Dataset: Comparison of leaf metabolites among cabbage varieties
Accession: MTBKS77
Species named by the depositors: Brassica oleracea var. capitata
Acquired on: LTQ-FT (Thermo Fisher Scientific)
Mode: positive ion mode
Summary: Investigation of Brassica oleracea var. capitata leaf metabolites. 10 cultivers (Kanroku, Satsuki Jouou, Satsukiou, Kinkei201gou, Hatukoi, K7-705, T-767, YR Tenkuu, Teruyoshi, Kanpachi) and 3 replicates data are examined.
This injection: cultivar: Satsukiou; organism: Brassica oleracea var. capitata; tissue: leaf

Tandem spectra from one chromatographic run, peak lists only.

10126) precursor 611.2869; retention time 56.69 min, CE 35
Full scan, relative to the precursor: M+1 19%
(195.064,0.14)
(196.108,0.06)
(236.209,0.06)
(365.235,0.06)
(366.233,0.14)
(368.195,0.05)
(369.214,0.09)
(397.250,0.41)
(398.297,0.90)
(399.276,0.15)
(436.187,0.07)
(437.214,0.13)
(448.285,0.42)
(449.268,1.00)
(450.346,0.14)
(578.290,0.33)
(579.315,0.06)
(593.207,0.05)

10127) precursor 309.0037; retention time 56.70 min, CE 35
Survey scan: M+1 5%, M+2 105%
(175.079,0.10)
(176.030,0.05)
(181.193,0.03)
(202.028,0.30)
(203.088,0.20)
(208.041,0.04)
(209.101,0.12)
(210.208,0.10)
(216.079,0.02)
(244.069,0.59)
(245.054,0.91)
(246.116,0.12)
(265.942,0.26)
(267.027,0.36)
(280.029,0.56)
(281.037,1.00)

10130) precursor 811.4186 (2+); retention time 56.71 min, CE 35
(666.137,0.12)
(680.085,0.47)
(680.957,0.08)
(722.604,0.10)
(723.408,0.04)
(727.662,0.06)
(736.650,1.00)
(737.555,0.16)
(788.164,0.15)
(788.928,0.05)
(793.708,0.07)
(801.791,0.06)
(1065.489,0.05)
(1066.513,0.04)
(1164.574,0.14)
(1165.581,0.12)
(1221.694,0.07)
(1222.648,0.05)

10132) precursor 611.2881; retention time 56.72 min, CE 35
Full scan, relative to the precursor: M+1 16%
(195.106,0.13)
(196.136,0.07)
(236.172,0.06)
(365.373,0.07)
(366.296,0.12)
(368.229,0.05)
(369.246,0.10)
(397.271,0.43)
(398.290,1.00)
(399.266,0.13)
(436.418,0.06)
(437.218,0.12)
(448.242,0.41)
(449.210,0.99)
(450.235,0.16)
(578.230,0.31)
(579.266,0.07)
(593.266,0.05)

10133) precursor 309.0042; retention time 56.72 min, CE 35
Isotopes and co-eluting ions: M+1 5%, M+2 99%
(175.022,0.11)
(176.059,0.04)
(180.210,0.03)
(202.102,0.27)
(202.996,0.21)
(208.195,0.04)
(209.216,0.15)
(210.194,0.08)
(216.056,0.04)
(223.006,0.04)
(237.886,0.03)
(244.014,0.72)
(245.021,1.00)
(246.159,0.17)
(265.945,0.29)
(266.923,0.46)
(280.056,0.82)
(281.038,0.99)

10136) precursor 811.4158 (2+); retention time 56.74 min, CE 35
(665.831,0.07)
(666.538,0.06)
(679.811,0.20)
(680.485,0.37)
(722.405,0.06)
(723.187,0.08)
(727.684,0.04)
(736.609,1.00)
(737.419,0.18)
(788.103,0.16)
(788.977,0.04)
(793.512,0.08)
(994.454,0.04)
(1065.509,0.07)
(1066.515,0.05)
(1164.540,0.14)
(1165.551,0.10)
(1221.592,0.05)

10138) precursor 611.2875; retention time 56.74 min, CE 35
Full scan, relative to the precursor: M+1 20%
(195.103,0.14)
(196.165,0.07)
(236.125,0.07)
(366.191,0.13)
(368.193,0.06)
(369.228,0.10)
(397.292,0.44)
(398.287,0.96)
(399.271,0.22)
(435.354,0.04)
(436.300,0.07)
(437.198,0.12)
(448.302,0.40)
(449.262,1.00)
(450.298,0.24)
(578.298,0.35)
(579.337,0.10)
(593.251,0.05)

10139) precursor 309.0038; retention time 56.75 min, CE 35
(175.051,0.13)
(176.092,0.04)
(180.061,0.03)
(181.160,0.02)
(202.058,0.28)
(203.050,0.20)
(208.169,0.06)
(209.084,0.12)
(210.149,0.10)
(215.987,0.02)
(223.136,0.02)
(244.068,0.74)
(245.108,0.97)
(246.077,0.14)
(265.964,0.29)
(267.021,0.41)
(280.006,0.81)
(280.993,1.00)

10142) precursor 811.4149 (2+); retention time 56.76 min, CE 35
(665.820,0.07)
(666.605,0.11)
(671.969,0.05)
(680.209,0.55)
(680.882,0.16)
(722.833,0.17)
(728.193,0.06)
(736.763,1.00)
(737.505,0.30)
(788.331,0.16)
(789.025,0.11)
(793.677,0.07)
(794.387,0.07)
(1066.538,0.07)
(1164.723,0.08)
(1165.601,0.13)
(1166.513,0.08)
(1222.618,0.08)

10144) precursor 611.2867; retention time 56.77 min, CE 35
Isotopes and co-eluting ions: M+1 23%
(195.105,0.13)
(196.224,0.06)
(236.187,0.06)
(237.256,0.04)
(365.250,0.05)
(366.246,0.12)
(368.298,0.06)
(369.234,0.09)
(397.272,0.43)
(398.293,0.94)
(399.288,0.19)
(436.238,0.07)
(437.233,0.13)
(448.291,0.42)
(449.269,1.00)
(450.258,0.21)
(578.227,0.30)
(579.275,0.10)

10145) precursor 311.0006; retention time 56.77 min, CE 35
(177.056,0.04)
(178.069,0.04)
(202.076,0.08)
(203.080,0.08)
(204.104,0.13)
(205.109,0.15)
(209.051,0.07)
(210.159,0.09)
(212.126,0.04)
(244.095,0.11)
(245.074,0.34)
(246.078,0.30)
(247.062,0.66)
(248.076,0.07)
(267.931,0.18)
(268.939,0.41)
(282.000,0.43)
(283.000,1.00)

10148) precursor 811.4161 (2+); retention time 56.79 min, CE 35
(665.828,0.08)
(666.583,0.09)
(680.126,0.55)
(680.969,0.11)
(722.317,0.05)
(722.935,0.08)
(736.626,1.00)
(737.478,0.23)
(788.192,0.22)
(793.132,0.06)
(793.914,0.04)
(802.136,0.05)
(1065.548,0.07)
(1066.524,0.05)
(1164.607,0.17)
(1165.628,0.12)
(1221.627,0.07)
(1222.544,0.06)

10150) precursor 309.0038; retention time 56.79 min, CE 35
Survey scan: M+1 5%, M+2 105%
(175.045,0.06)
(176.064,0.05)
(181.127,0.02)
(202.011,0.19)
(203.020,0.23)
(208.104,0.02)
(209.137,0.10)
(210.160,0.09)
(239.035,0.02)
(244.109,0.32)
(245.064,0.90)
(246.047,0.12)
(265.986,0.21)
(267.044,0.35)
(280.021,0.34)
(281.113,1.00)

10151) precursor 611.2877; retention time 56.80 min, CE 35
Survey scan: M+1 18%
(195.036,0.13)
(196.050,0.06)
(236.180,0.06)
(365.310,0.06)
(366.200,0.11)
(368.239,0.05)
(369.229,0.07)
(397.229,0.44)
(398.296,0.94)
(399.343,0.15)
(436.172,0.06)
(437.183,0.13)
(448.238,0.45)
(449.265,1.00)
(450.267,0.17)
(578.314,0.31)
(579.390,0.10)
(593.374,0.05)

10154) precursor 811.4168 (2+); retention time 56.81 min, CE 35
(665.824,0.07)
(666.592,0.12)
(680.160,0.53)
(680.974,0.20)
(722.738,0.14)
(736.673,1.00)
(737.424,0.33)
(738.040,0.07)
(788.257,0.16)
(789.078,0.10)
(793.727,0.08)
(1065.499,0.06)
(1066.451,0.07)
(1164.627,0.12)
(1165.594,0.16)
(1166.678,0.05)
(1221.552,0.07)
(1222.574,0.08)

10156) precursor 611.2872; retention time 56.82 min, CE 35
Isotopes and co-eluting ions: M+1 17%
(195.124,0.14)
(196.122,0.06)
(236.163,0.07)
(237.226,0.04)
(365.229,0.06)
(366.215,0.12)
(368.254,0.05)
(369.226,0.10)
(397.239,0.45)
(398.270,0.98)
(399.274,0.15)
(436.279,0.08)
(437.194,0.11)
(448.211,0.45)
(449.225,1.00)
(450.171,0.17)
(578.233,0.32)
(579.312,0.08)

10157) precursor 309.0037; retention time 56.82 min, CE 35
(175.030,0.10)
(176.082,0.07)
(180.143,0.04)
(202.001,0.36)
(203.061,0.20)
(208.104,0.06)
(209.078,0.14)
(210.176,0.10)
(216.931,0.02)
(223.071,0.03)
(238.038,0.03)
(244.104,0.73)
(245.090,1.00)
(246.144,0.11)
(266.009,0.33)
(266.983,0.37)
(280.016,0.82)
(281.103,0.93)

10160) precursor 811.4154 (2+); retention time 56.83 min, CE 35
(665.879,0.08)
(666.650,0.08)
(680.142,0.55)
(681.056,0.07)
(722.420,0.07)
(723.073,0.09)
(736.626,1.00)
(737.464,0.20)
(788.159,0.21)
(793.675,0.08)
(801.777,0.05)
(994.500,0.04)
(1065.567,0.08)
(1066.620,0.05)
(1164.606,0.16)
(1165.629,0.11)
(1221.618,0.06)
(1222.688,0.04)

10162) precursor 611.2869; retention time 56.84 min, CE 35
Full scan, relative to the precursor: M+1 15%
(195.173,0.14)
(196.209,0.06)
(236.192,0.05)
(365.367,0.07)
(366.237,0.13)
(368.232,0.05)
(369.243,0.09)
(397.268,0.40)
(398.262,0.95)
(399.264,0.14)
(436.187,0.05)
(437.195,0.13)
(448.251,0.40)
(449.215,1.00)
(450.294,0.21)
(578.336,0.30)
(579.268,0.09)
(593.279,0.05)

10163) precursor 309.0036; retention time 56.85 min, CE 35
(175.047,0.08)
(176.012,0.05)
(180.107,0.02)
(201.997,0.20)
(203.094,0.21)
(208.198,0.04)
(209.164,0.13)
(210.176,0.08)
(217.123,0.03)
(244.063,0.55)
(245.103,0.96)
(246.187,0.11)
(265.986,0.22)
(266.960,0.34)
(280.026,0.53)
(281.019,1.00)
(282.087,0.02)

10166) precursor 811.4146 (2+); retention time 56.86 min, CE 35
(666.055,0.11)
(679.837,0.25)
(680.471,0.28)
(722.686,0.14)
(727.743,0.04)
(736.638,1.00)
(737.488,0.14)
(788.139,0.17)
(788.931,0.05)
(793.267,0.06)
(793.943,0.04)
(801.767,0.05)
(1065.497,0.05)
(1066.458,0.04)
(1164.550,0.15)
(1165.569,0.10)
(1221.611,0.04)
(1222.594,0.05)

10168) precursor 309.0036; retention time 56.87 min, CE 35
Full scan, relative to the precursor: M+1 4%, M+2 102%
(175.076,0.10)
(176.007,0.06)
(180.159,0.03)
(181.184,0.03)
(202.024,0.28)
(203.087,0.20)
(208.084,0.05)
(209.102,0.13)
(210.205,0.09)
(215.957,0.02)
(216.995,0.03)
(244.092,0.61)
(245.085,0.96)
(246.113,0.13)
(266.005,0.29)
(266.950,0.35)
(280.092,0.70)
(281.029,1.00)

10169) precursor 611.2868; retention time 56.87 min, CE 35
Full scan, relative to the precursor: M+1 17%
(195.118,0.13)
(196.138,0.07)
(236.213,0.06)
(365.205,0.05)
(366.229,0.12)
(368.292,0.06)
(369.214,0.10)
(397.254,0.45)
(398.287,0.92)
(399.371,0.22)
(436.256,0.08)
(437.254,0.14)
(448.299,0.41)
(449.250,1.00)
(450.221,0.26)
(578.269,0.29)
(579.267,0.11)
(593.237,0.05)

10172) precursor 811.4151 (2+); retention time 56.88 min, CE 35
(666.219,0.13)
(680.170,0.47)
(680.975,0.11)
(722.917,0.15)
(727.693,0.05)
(736.753,1.00)
(737.515,0.21)
(788.203,0.21)
(788.949,0.04)
(793.668,0.10)
(794.501,0.05)
(801.882,0.05)
(1065.513,0.05)
(1066.583,0.06)
(1164.580,0.11)
(1165.535,0.18)
(1166.551,0.06)
(1222.544,0.08)

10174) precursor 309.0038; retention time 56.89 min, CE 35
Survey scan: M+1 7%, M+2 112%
(174.931,0.08)
(176.168,0.04)
(180.055,0.02)
(181.014,0.03)
(202.011,0.18)
(203.080,0.23)
(208.146,0.02)
(209.112,0.11)
(210.140,0.08)
(244.074,0.43)
(245.071,0.89)
(246.155,0.11)
(266.033,0.26)
(267.029,0.41)
(280.026,0.43)
(281.014,1.00)

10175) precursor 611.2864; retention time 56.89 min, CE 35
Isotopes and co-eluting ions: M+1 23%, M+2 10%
(195.142,0.11)
(196.231,0.07)
(236.147,0.05)
(365.223,0.06)
(366.241,0.13)
(368.269,0.06)
(369.336,0.09)
(397.300,0.40)
(398.309,0.92)
(399.294,0.17)
(436.199,0.07)
(437.209,0.15)
(448.270,0.42)
(449.291,1.00)
(450.260,0.18)
(578.287,0.30)
(579.298,0.08)
(593.242,0.04)

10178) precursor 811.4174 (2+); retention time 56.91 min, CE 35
(666.086,0.13)
(679.880,0.32)
(680.600,0.25)
(722.466,0.07)
(723.127,0.07)
(736.625,1.00)
(737.509,0.14)
(788.155,0.18)
(788.909,0.05)
(793.157,0.06)
(794.022,0.05)
(802.179,0.04)
(1065.534,0.07)
(1066.599,0.04)
(1164.586,0.15)
(1165.596,0.11)
(1221.590,0.06)
(1222.603,0.04)

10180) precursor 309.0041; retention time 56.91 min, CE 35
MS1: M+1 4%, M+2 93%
(175.131,0.09)
(176.143,0.04)
(180.092,0.03)
(181.193,0.03)
(201.970,0.33)
(202.979,0.17)
(208.183,0.08)
(209.123,0.15)
(210.199,0.08)
(216.012,0.03)
(238.037,0.04)
(244.001,0.82)
(245.021,0.90)
(246.039,0.09)
(265.935,0.34)
(267.004,0.29)
(280.047,1.00)
(281.065,0.79)

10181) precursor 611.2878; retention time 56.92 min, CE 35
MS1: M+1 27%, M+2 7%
(195.163,0.13)
(196.193,0.05)
(236.218,0.07)
(237.201,0.04)
(365.245,0.05)
(366.199,0.11)
(368.236,0.06)
(369.226,0.09)
(397.232,0.40)
(398.258,1.00)
(399.308,0.13)
(436.260,0.06)
(437.204,0.11)
(448.223,0.42)
(449.206,0.95)
(450.222,0.18)
(578.272,0.29)
(579.252,0.09)

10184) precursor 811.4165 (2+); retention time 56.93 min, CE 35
(666.089,0.13)
(680.035,0.48)
(680.994,0.07)
(722.676,0.13)
(727.726,0.04)
(736.587,1.00)
(737.450,0.17)
(787.816,0.08)
(788.568,0.13)
(793.147,0.07)
(794.006,0.05)
(801.865,0.06)
(1065.529,0.08)
(1066.518,0.05)
(1164.563,0.17)
(1165.618,0.10)
(1221.561,0.07)
(1222.609,0.05)

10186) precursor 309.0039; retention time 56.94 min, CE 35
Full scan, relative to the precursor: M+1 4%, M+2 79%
(175.052,0.07)
(176.089,0.05)
(181.108,0.03)
(202.004,0.17)
(203.085,0.20)
(208.096,0.04)
(209.106,0.12)
(210.088,0.08)
(222.980,0.02)
(223.964,0.02)
(239.107,0.02)
(244.029,0.36)
(245.035,0.89)
(246.161,0.10)
(265.996,0.22)
(266.948,0.36)
(280.027,0.43)
(280.994,1.00)

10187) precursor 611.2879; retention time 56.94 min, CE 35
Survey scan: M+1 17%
(195.201,0.13)
(196.137,0.07)
(236.197,0.07)
(365.263,0.05)
(366.240,0.12)
(369.274,0.10)
(397.234,0.45)
(398.250,0.99)
(399.334,0.19)
(435.157,0.03)
(436.166,0.08)
(437.263,0.14)
(448.258,0.43)
(449.230,1.00)
(450.288,0.25)
(578.323,0.30)
(579.304,0.08)
(593.297,0.04)

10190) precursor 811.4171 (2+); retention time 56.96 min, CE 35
(665.814,0.07)
(666.593,0.08)
(680.123,0.51)
(681.024,0.07)
(722.668,0.12)
(727.794,0.04)
(736.625,1.00)
(737.421,0.17)
(788.175,0.19)
(793.184,0.07)
(801.774,0.05)
(994.481,0.04)
(1065.572,0.07)
(1066.574,0.04)
(1164.579,0.16)
(1165.638,0.10)
(1221.625,0.07)
(1222.606,0.04)

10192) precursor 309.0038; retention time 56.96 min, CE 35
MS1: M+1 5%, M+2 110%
(175.105,0.06)
(176.061,0.05)
(180.102,0.03)
(181.168,0.02)
(202.060,0.23)
(202.989,0.17)
(208.174,0.03)
(209.131,0.11)
(210.133,0.07)
(217.150,0.02)
(244.079,0.39)
(245.058,0.88)
(246.073,0.14)
(266.023,0.21)
(266.974,0.34)
(280.014,0.41)
(281.017,1.00)

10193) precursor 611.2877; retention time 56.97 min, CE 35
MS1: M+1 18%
(195.223,0.12)
(196.240,0.05)
(236.275,0.07)
(365.287,0.05)
(366.274,0.13)
(367.369,0.05)
(368.299,0.06)
(369.335,0.05)
(397.329,0.43)
(398.292,0.89)
(399.361,0.17)
(436.437,0.06)
(437.277,0.08)
(448.233,0.36)
(449.221,1.00)
(450.263,0.27)
(578.249,0.27)
(579.217,0.11)

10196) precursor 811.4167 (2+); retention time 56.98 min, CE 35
(666.149,0.13)
(679.848,0.19)
(680.552,0.41)
(722.782,0.14)
(728.167,0.04)
(736.639,1.00)
(737.468,0.26)
(788.282,0.21)
(788.944,0.05)
(793.312,0.08)
(794.124,0.05)
(801.963,0.05)
(1065.598,0.05)
(1066.607,0.06)
(1164.570,0.12)
(1165.612,0.14)
(1221.561,0.06)
(1222.570,0.06)

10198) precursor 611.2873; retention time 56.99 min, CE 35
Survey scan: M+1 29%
(195.132,0.14)
(196.128,0.06)
(236.183,0.05)
(365.311,0.06)
(366.280,0.12)
(368.341,0.06)
(369.261,0.09)
(397.295,0.43)
(398.290,0.95)
(399.252,0.15)
(436.242,0.07)
(437.213,0.13)
(448.241,0.42)
(449.226,1.00)
(450.215,0.19)
(578.242,0.33)
(579.293,0.07)
(593.300,0.05)

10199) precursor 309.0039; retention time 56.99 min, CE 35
(175.025,0.08)
(175.946,0.05)
(181.210,0.04)
(202.052,0.21)
(203.121,0.22)
(208.177,0.03)
(209.160,0.10)
(210.222,0.09)
(238.002,0.02)
(244.101,0.41)
(245.078,0.91)
(246.047,0.12)
(265.987,0.22)
(266.971,0.32)
(280.044,0.43)
(281.110,1.00)

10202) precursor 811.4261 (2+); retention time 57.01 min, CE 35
(666.129,0.11)
(680.143,0.53)
(681.050,0.08)
(722.728,0.13)
(727.817,0.05)
(736.665,1.00)
(737.421,0.20)
(787.784,0.05)
(788.413,0.12)
(794.045,0.05)
(801.948,0.06)
(1065.557,0.06)
(1066.539,0.06)
(1164.551,0.14)
(1165.558,0.14)
(1166.671,0.05)
(1221.602,0.06)
(1222.608,0.05)

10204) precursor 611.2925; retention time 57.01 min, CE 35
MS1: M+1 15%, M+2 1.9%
(195.164,0.15)
(196.142,0.07)
(236.257,0.06)
(365.257,0.07)
(366.270,0.10)
(367.166,0.05)
(368.337,0.06)
(369.188,0.09)
(397.269,0.41)
(398.245,0.83)
(399.241,0.28)
(436.237,0.07)
(437.173,0.14)
(448.228,0.36)
(449.215,1.00)
(450.162,0.34)
(578.211,0.27)
(579.402,0.15)

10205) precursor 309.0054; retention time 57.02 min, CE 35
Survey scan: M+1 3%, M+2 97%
(174.989,0.08)
(176.019,0.06)
(202.010,0.25)
(203.020,0.20)
(207.993,0.03)
(209.098,0.11)
(210.190,0.08)
(238.063,0.02)
(239.107,0.03)
(244.052,0.32)
(245.063,0.92)
(246.095,0.13)
(265.907,0.24)
(266.961,0.38)
(280.054,0.36)
(281.046,1.00)
